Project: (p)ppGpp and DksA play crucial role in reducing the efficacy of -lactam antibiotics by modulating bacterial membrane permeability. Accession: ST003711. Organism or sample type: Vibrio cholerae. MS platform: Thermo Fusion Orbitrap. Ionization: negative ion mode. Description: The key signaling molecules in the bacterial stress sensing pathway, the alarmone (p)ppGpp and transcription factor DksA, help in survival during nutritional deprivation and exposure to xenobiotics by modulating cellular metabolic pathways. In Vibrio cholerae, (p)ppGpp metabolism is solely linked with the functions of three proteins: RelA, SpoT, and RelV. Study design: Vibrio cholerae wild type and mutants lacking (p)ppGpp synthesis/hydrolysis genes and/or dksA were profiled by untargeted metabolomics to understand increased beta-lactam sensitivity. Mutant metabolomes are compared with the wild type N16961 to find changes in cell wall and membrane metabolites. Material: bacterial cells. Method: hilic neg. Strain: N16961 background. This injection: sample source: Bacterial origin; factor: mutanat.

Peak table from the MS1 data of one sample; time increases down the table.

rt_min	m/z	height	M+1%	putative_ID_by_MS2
1.09	785.4740	2.9e5	41
1.09	488.2378	2.5e5	17
1.09	656.5012	2.5e5	-
1.09	695.4531	2.4e5	-
1.09	481.4264	2.3e5	-
1.09	697.4696	2.3e5	-
1.09	433.2279	2.2e5	-
1.09	233.1546	2.0e5	17
1.09	337.1788	2.0e5	17
1.09	337.1430	1.6e5	-
1.09	299.2229	1.4e5	20
1.09	372.2757	1.4e5	-
1.09	313.0787	1.3e5	-
1.09	277.1809	1.3e5	-
1.09	255.2699	1.2e5	-
1.09	329.1656	1.2e5	-
1.09	298.2389	1.1e5	-
1.09	213.1861	1.1e5	-
1.09	335.2208	1.0e5	-
1.09	273.2072	9.4e4	-
1.09	287.2229	8.1e4	-
1.09	239.2020	8.1e4	-
1.09	247.1708	7.9e4	25
1.09	315.2542	7.6e4	-
1.09	757.1696	7.3e4	-
1.09	255.2852	7.2e4	-
1.09	327.1500	7.2e4	-
1.09	254.1507	7.0e4	-
1.09	331.1629	6.1e4	-
1.12	473.2182	3.6e7	28
1.12	459.2026	5.1e6	26
1.12	449.1738	3.2e6	26
1.12	456.2030	2.2e6	27
1.12	641.4060	1.7e6	39
1.12	199.1704	6.4e5	13
1.12	239.0597	5.4e5	-	C8H15O6S-
1.12	223.0285	1.9e5	-
1.12	243.1967	1.6e5	-
1.12	299.2593	1.3e5	-
1.12	137.0243	1.3e5	-
1.12	311.1632	1.1e5	-
1.12	267.1967	9.7e4	-
1.12	551.2418	9.6e4	-
1.12	240.0594	9.6e4	-
1.12	197.1547	9.3e4	-
1.12	309.1708	8.7e4	-
1.12	515.2653	7.7e4	-
1.14	270.2076	1.1e6	17
1.14	293.1759	3.5e5	19
1.14	215.1653	2.6e5	11
1.14	241.1810	1.9e5	-
1.14	152.0352	1.2e5	-
1.14	171.1390	1.0e5	-
1.14	437.2407	9.2e4	18
1.17	165.0408	4.3e5	-
1.17	151.0399	2.1e5	-
1.17	233.0463	1.9e5	-
1.17	157.1233	1.3e5	12
1.17	225.0621	1.3e5	-
1.17	163.0400	1.2e5	-
1.17	183.1026	1.2e5	-
1.17	213.1497	9.6e4	-
1.17	489.2131	8.4e4	-
1.20	121.0293	2.8e5	9
1.20	144.0453	2.3e5	9
1.20	253.1448	1.7e5	-
1.20	483.2729	9.0e4	-
1.20	163.0763	7.5e4	-
1.20	445.1869	6.1e4	-
1.23	129.0556	1.6e6	6
1.23	134.8945	1.7e5	-
1.23	116.9284	1.4e5	-
1.23	481.2573	1.3e5	-
1.23	108.9018	1.3e5	-
1.23	146.9658	1.2e5	-
1.23	162.9398	1.1e5	-
1.23	135.9208	1.0e5	-
1.23	453.2262	9.1e4	-	C20H38O9P-
1.23	110.8988	8.4e4	-
1.23	197.8079	7.2e4	-
1.26	182.0458	6.1e4	-
1.29	714.5083	2.8e6	44	PE 34:2, C39H74NO8P [M-H]-
1.29	115.0399	6.7e5	6
1.29	149.0607	7.0e4	-
1.29	285.1263	6.9e4	-
1.32	686.4771	3.6e6	41
1.32	688.4923	2.8e6	39
1.32	660.4615	8.2e5	39
1.32	348.2757	4.4e5	19
1.32	658.4458	2.1e5	38	PE 30:2, C35H66NO8P [M-H]-
1.32	165.0556	1.3e5	-	C9H9O3-
1.32	632.4301	9.3e4	35
1.32	211.0105	8.9e4	-
1.32	171.1026	8.0e4	-
1.35	422.3278	1.9e6	27
1.35	450.3591	5.3e5	29	C27H48NO4-
1.35	297.1345	1.2e5	-
1.35	398.2833	9.2e4	-
1.35	357.1557	8.3e4	-
1.35	131.0712	6.6e4	-
